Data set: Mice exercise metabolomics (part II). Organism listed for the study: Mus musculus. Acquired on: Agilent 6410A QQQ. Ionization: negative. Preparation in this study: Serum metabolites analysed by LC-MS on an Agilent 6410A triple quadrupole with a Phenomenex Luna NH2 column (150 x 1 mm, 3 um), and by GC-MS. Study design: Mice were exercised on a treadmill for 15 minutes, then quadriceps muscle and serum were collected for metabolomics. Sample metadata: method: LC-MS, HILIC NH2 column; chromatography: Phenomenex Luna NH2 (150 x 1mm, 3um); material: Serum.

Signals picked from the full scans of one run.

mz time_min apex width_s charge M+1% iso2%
411.341 15.24 2.5e3 9 - - -
328.170 15.24 1.7e3 8 2 37 -
156.958 15.25 2.3e3 16 - - -
449.138 15.25 1.8e3 5 - - -
943.995 15.25 1.7e3 8 2 115 -
512.272 15.27 5.4e3 6 1 51 -
199.976 15.27 2.6e3 6 - - -
315.186 15.29 6.4e3 10 - - -
369.301 15.29 4.8e3 9 - - -
351.172 15.29 4.4e3 8 - - -
445.329 15.29 3.2e3 8 1 33 -
262.624 15.29 2.4e3 6 - - -
978.979 15.30 4.9e3 254 - - -
313.237 15.32 5.9e3 8 - - -
273.127 15.32 4.1e3 4 - - -
339.250 15.32 3.9e3 9 - - -
375.181 15.32 2.3e3 8 - - -
129.060 15.32 1.9e3 9 - - -
171.142 15.32 1.8e3 15 - - -
245.113 15.34 5.6e3 6 - - -
231.095 15.34 4.3e3 9 - - -
312.168 15.34 2.3e3 7 - - -
305.129 15.34 2.1e3 7 - - -
127.079 15.34 2.0e3 9 - - -
127.044 15.34 2.0e3 8 - - -
347.156 15.34 1.9e3 6 - - -
187.100 15.34 1.9e3 14 - - -
176.987 15.35 4.3e3 20 - - -
415.193 15.35 3.0e3 5 - - -
955.942 15.37 4.8e3 74 1 25 42
205.074 15.37 3.5e3 9 - - -
533.986 15.37 2.9e3 13 - - -
159.069 15.37 2.0e3 14 - - -
871.013 15.37 1.8e3 10 - - -
253.142 15.37 1.7e3 5 - - -
849.032 15.39 3.7e3 14 1 34 -
443.153 15.39 3.0e3 6 - - -
825.052 15.39 2.8e3 18 - - -
156.992 15.39 2.8e3 21 - - -
237.051 15.39 2.7e3 8 - - -
486.944 15.39 2.5e3 44 - - -
493.027 15.39 2.3e3 11 - - -
574.976 15.39 2.1e3 10 - - -
253.026 15.39 2.1e3 14 - - -
996.976 15.39 2.0e3 7 - - -
827.052 15.40 6.2e3 15 1 29 -
517.013 15.40 4.8e3 15 - - -
229.146 15.40 4.4e3 11 - - -
227.128 15.40 4.0e3 7 - - -
532.987 15.40 3.3e3 14 - - -
826.051 15.40 2.8e3 13 - - -
848.032 15.40 2.2e3 23 - - -
562.930 15.40 2.1e3 32 - - -
409.056 15.40 1.9e3 11 - - -
115.082 15.40 1.7e3 35 - - -
908.968 15.40 1.7e3 14 - - -
173.084 15.40 1.7e3 8 - - -
573.967 15.40 1.7e3 20 - - -
546.961 15.40 1.7e3 9 - - -
241.145 15.42 3.1e3 4 - - -
567.072 15.42 2.1e3 10 - - -
469.220 15.42 2.1e3 12 - - -
269.013 15.42 1.9e3 7 - - -
924.946 15.42 1.8e3 25 - - -
285.041 15.44 4.3e3 9 - - -
471.232 15.44 3.2e3 8 - - -
545.092 15.44 3.1e3 12 - - -
455.238 15.44 2.8e3 5 - - -
283.262 15.44 2.6e3 11 - - -
966.966 15.44 2.4e3 46 - - -
365.263 15.44 2.3e3 11 - - -
213.027 15.44 1.9e3 9 - - -
886.990 15.45 3.2e3 36 - - -
381.072 15.47 3.5e3 6 - - -
1092.959 15.47 2.9e3 44 - - -
332.032 15.47 1.8e3 9 - - -
228.996 15.47 1.6e3 7 - - -
1070.977 15.49 6.2e3 44 - - -
1108.932 15.49 3.8e3 43 - - -
223.138 15.49 3.4e3 8 - - -
259.010 15.49 2.5e3 5 - - -
606.950 15.49 1.6e3 21 - - -
553.971 15.50 4.4e3 42 1 28 -
780.953 15.50 2.0e3 44 - - -
469.973 15.50 1.6e3 27 - - -
545.984 15.52 4.2e3 36 2 35 -
355.002 15.52 3.3e3 47 - - -
434.212 15.52 2.7e3 7 - - -
527.007 15.54 4.6e3 36 - - -
719.481 15.54 2.7e3 41 - - -
742.962 15.54 2.5e3 47 - - -
254.998 15.54 2.4e3 12 - - -
243.031 15.54 1.9e3 30 - - -
224.062 15.54 1.8e3 16 - - -
865.012 15.55 5.6e3 53 - - -
796.928 15.55 2.4e3 43 - - -
535.993 15.55 2.3e3 40 - - -
725.990 15.55 2.0e3 36 - - -
913.957 15.55 1.7e3 41 - - -
895.981 15.55 1.7e3 42 - - -
877.002 15.57 2.0e3 38 - - -
251.981 15.57 1.8e3 42 - - -
1040.001 15.57 1.7e3 16 - - -
554.472 15.57 1.7e3 40 - - -
868.015 15.59 2.4e3 37 - - -
692.518 15.59 2.4e3 38 - - -
527.508 15.59 2.1e3 38 2 64 -
201.107 15.59 2.1e3 11 - - -
537.997 15.59 1.9e3 38 - - -
897.982 15.59 1.8e3 28 - - -
348.505 15.59 1.6e3 18 - - -
433.007 15.60 4.3e3 43 - - -
741.964 15.60 3.7e3 46 - - -
187.089 15.60 3.1e3 4 - - -
711.494 15.60 3.0e3 37 - - -
1059.990 15.60 2.5e3 39 - - -
902.968 15.60 2.4e3 58 - - -
211.010 15.60 2.0e3 19 - - -
721.984 15.62 3.2e3 44 - - -
894.979 15.62 2.9e3 36 2 57 -
1052.001 15.62 2.8e3 37 - - -
704.010 15.64 6.3e3 46 - - -
692.015 15.64 4.4e3 39 - - -
516.519 15.64 3.7e3 39 - - -
535.495 15.64 3.2e3 41 - - -
197.005 15.64 2.2e3 20 - - -
703.507 15.64 1.7e3 34 - - -
905.969 15.64 1.6e3 41 2 81 -
195.103 15.65 4.4e3 14 - - -
507.211 15.65 3.1e3 10 1 41 -
1055.003 15.65 2.9e3 44 - - -
285.093 15.65 2.2e3 18 - - -
868.517 15.65 1.9e3 34 - - -
1071.479 15.65 1.7e3 38 2 167 -
681.527 15.67 4.4e3 38 - - -
195.106 15.67 4.2e3 12 - - -
857.025 15.67 3.9e3 36 2 62 -
687.031 15.67 3.8e3 39 1 44 -
684.029 15.67 3.0e3 39 - - -
176.987 15.67 2.5e3 37 - - -
370.983 15.67 2.4e3 20 - - -
1052.503 15.67 1.8e3 37 1 69 -
195.996 15.67 1.7e3 26 - - -
255.001 15.69 3.1e3 15 - - -
157.109 15.69 2.8e3 8 - - -
337.026 15.69 2.7e3 31 - - -
1040.010 15.69 2.2e3 50 - - -
431.014 15.69 1.8e3 26 - - -
1033.524 15.69 1.7e3 28 - - -
1081.964 15.69 1.6e3 48 - - -
846.035 15.70 4.5e3 36 2 70 -
1030.020 15.70 4.1e3 35 1 67 -
514.014 15.70 3.5e3 37 - - -
685.022 15.70 3.0e3 44 - - -
316.052 15.70 2.6e3 28 - - -
223.056 15.70 2.6e3 14 - - -
119.036 15.70 2.2e3 53 - - -
269.056 15.70 2.1e3 22 - - -
673.539 15.70 2.0e3 28 - - -
1017.045 15.70 1.9e3 35 - - -
1023.037 15.70 1.8e3 29 - - -
836.046 15.70 1.8e3 34 - - -
1050.000 15.72 5.3e3 42 - - -
506.027 15.72 3.2e3 38 - - -
257.025 15.72 2.5e3 32 - - -
211.006 15.72 1.9e3 14 - - -
1060.990 15.72 1.9e3 39 - - -
651.059 15.74 5.2e3 30 1 37 -
1011.546 15.74 2.7e3 34 - - -
169.981 15.75 4.9e3 34 - - -
267.039 15.75 3.9e3 12 - - -
1030.523 15.75 3.0e3 35 1 49 -
995.070 15.75 2.9e3 45 - - -
824.557 15.75 2.7e3 33 - - -
228.994 15.75 2.6e3 35 - - -
677.523 15.75 2.4e3 32 - - -
1041.512 15.75 2.3e3 34 - - -
508.028 15.75 2.0e3 31 - - -
156.027 15.77 5.6e3 28 - - -
705.005 15.77 3.8e3 44 - - -
700.504 15.77 3.4e3 39 - - -
1022.034 15.77 3.0e3 35 - - -
673.039 15.77 2.8e3 33 - - -
1013.045 15.77 2.7e3 37 1 72 -
1195.029 15.77 2.6e3 46 - - -
876.503 15.77 2.5e3 40 - - -
838.048 15.77 2.1e3 31 2 71 -
887.492 15.77 1.8e3 34 - - -
334.028 15.77 1.7e3 9 - - -
861.509 15.77 1.6e3 5 - - -
524.506 15.79 4.7e3 40 - - -
267.036 15.79 4.6e3 41 - - -
240.041 15.79 3.3e3 40 - - -
866.013 15.79 2.6e3 34 1 48 -
709.000 15.79 2.5e3 40 - - -
369.982 15.79 1.9e3 38 - - -
485.946 15.79 1.9e3 25 - - -
140.008 15.79 1.9e3 38 - - -
992.069 15.79 1.7e3 31 2 92 -
662.049 15.80 5.5e3 32 2 57 -
